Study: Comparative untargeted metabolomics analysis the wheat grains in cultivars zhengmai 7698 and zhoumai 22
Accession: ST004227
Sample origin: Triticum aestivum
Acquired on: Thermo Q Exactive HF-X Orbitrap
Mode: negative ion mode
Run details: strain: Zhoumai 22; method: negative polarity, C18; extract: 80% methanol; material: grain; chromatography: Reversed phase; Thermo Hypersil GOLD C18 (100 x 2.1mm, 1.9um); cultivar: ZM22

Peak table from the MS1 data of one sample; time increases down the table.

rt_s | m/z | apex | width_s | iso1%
341 | 194.0535 | 1.3e6 | 4 | -
342 | 139.0755 | 9.6e6 | 5 | -
342 | 301.0721 | 9.1e6 | 5 | 19
342 | 429.1769 | 6.5e6 | 5 | 22
342 | 475.2189 | 6.0e6 | 5 | 24
342 | 301.0108 | 5.0e6 | 50 | -
342 | 188.9972 | 4.5e6 | 33 | -
342 | 137.0962 | 3.4e6 | 6 | -
342 | 303.0270 | 3.0e6 | 33 | -
342 | 433.1332 | 2.3e6 | 5 | -
342 | 284.9810 | 2.2e6 | 20 | -
342 | 227.0130 | 2.2e6 | 39 | -
342 | 273.0354 | 2.1e6 | 5 | -
342 | 251.0538 | 1.8e6 | 3 | -
342 | 435.2248 | 1.6e6 | 20 | -
342 | 693.3341 | 1.5e6 | 15 | -
342 | 497.2015 | 1.3e6 | 3 | -
343 | 144.0446 | 7.7e6 | 4 | -
343 | 299.1502 | 2.5e6 | 6 | -
343 | 202.9931 | 4.9e6 | 47 | -
343 | 263.0902 | 4.3e6 | 4 | -
343 | 151.1120 | 4.0e6 | 4 | -
343 | 200.1288 | 2.9e6 | 4 | -
343 | 135.0805 | 2.4e6 | 4 | -
343 | 121.0648 | 1.8e6 | 4 | -
343 | 611.2147 | 1.5e6 | 5 | -
343 | 453.0804 | 1.5e6 | 3 | -
344 | 244.9852 | 9.3e6 | 11 | -
344 | 182.9869 | 6.2e6 | 39 | -
344 | 359.2079 | 5.5e6 | 12 | -
344 | 207.0046 | 3.5e6 | 21 | -
344 | 225.0075 | 3.5e6 | 6 | -
344 | 128.9954 | 2.8e6 | 43 | -
344 | 695.3510 | 2.4e6 | 22 | -
344 | 203.1285 | 2.4e6 | 6 | -
344 | 207.0297 | 2.0e6 | 4 | -
344 | 193.0868 | 1.9e6 | 3 | -
344 | 461.2404 | 1.5e6 | 6 | -
344 | 163.0394 | 1.3e6 | 3 | -
344 | 223.0610 | 5.6e6 | 5 | -
344 | 279.0911 | 4.8e6 | 8 | -
344 | 415.1977 | 4.5e6 | 8 | -
344 | 309.1323 | 4.2e6 | 5 | -
344 | 241.1081 | 2.5e6 | 5 | -
344 | 531.2459 | 1.9e6 | 4 | -
344 | 437.2032 | 1.7e6 | 4 | -
344 | 701.3377 | 1.4e6 | 4 | -
344 | 419.2295 | 1.3e6 | 3 | -
344 | 579.1878 | 1.3e6 | 3 | -
345 | 409.2709 | 2.5e6 | 18 | -
345 | 358.2238 | 1.6e6 | 5 | -
346 | 621.2198 | 7.0e6 | 5 | 35
346 | 171.0656 | 5.6e6 | 5 | -
346 | 393.2135 | 2.9e6 | 7 | -
346 | 127.0754 | 2.7e6 | 5 | -
346 | 271.1553 | 2.6e6 | 10 | -
346 | 371.0777 | 2.5e6 | 5 | -
346 | 695.4021 | 2.3e6 | 5 | -
346 | 231.1237 | 1.9e6 | 4 | -
346 | 457.2083 | 1.6e6 | 10 | -
346 | 230.9885 | 7.9e6 | 13 | -
346 | 679.3556 | 7.7e6 | 12 | 38
346 | 723.3819 | 3.8e6 | 19 | -
346 | 319.1400 | 3.7e6 | 5 | -
346 | 577.3237 | 3.4e6 | 19 | -
346 | 315.0272 | 2.8e6 | 41 | -
346 | 325.1084 | 2.7e6 | 5 | -
346 | 179.0118 | 2.3e6 | 49 | -
346 | 147.0054 | 2.1e6 | 44 | -
346 | 691.4075 | 2.0e6 | 4 | -
346 | 1252.8730 | 1.7e6 | 4 | -
346 | 331.1190 | 1.7e6 | 4 | -
346 | 210.9821 | 1.6e6 | 28 | -
346 | 621.3140 | 1.4e6 | 12 | -
347 | 265.1057 | 4.2e6 | 8 | -
347 | 287.0323 | 2.9e6 | 31 | -
347 | 1253.2087 | 1.9e6 | 3 | -
347 | 1271.5472 | 1.5e6 | 3 | 217
347 | 463.2559 | 1.4e6 | 8 | -
347 | 276.9916 | 9.5e6 | 24 | -
347 | 681.3711 | 9.3e6 | 16 | 37
347 | 289.0110 | 6.0e6 | 45 | -
347 | 319.0014 | 6.0e6 | 51 | -
347 | 178.9920 | 5.7e6 | 35 | -
347 | 551.3083 | 5.0e6 | 22 | 31
347 | 234.9996 | 4.6e6 | 41 | -
347 | 534.3008 | 3.9e6 | 19 | -
347 | 411.2007 | 3.5e6 | 15 | -
347 | 395.0338 | 2.1e6 | 57 | -
347 | 768.3752 | 2.0e6 | 17 | -
347 | 181.0072 | 1.9e6 | 16 | -
347 | 493.2297 | 1.9e6 | 5 | -
347 | 407.2664 | 1.8e6 | 6 | -
347 | 279.0259 | 1.6e6 | 21 | -
347 | 203.0127 | 1.5e6 | 39 | -
347 | 1253.5429 | 1.3e6 | 3 | -
348 | 305.0230 | 6.5e6 | 29 | -
348 | 198.9981 | 4.5e6 | 19 | -
348 | 263.1290 | 3.1e6 | 4 | -
348 | 175.0969 | 2.8e6 | 4 | -
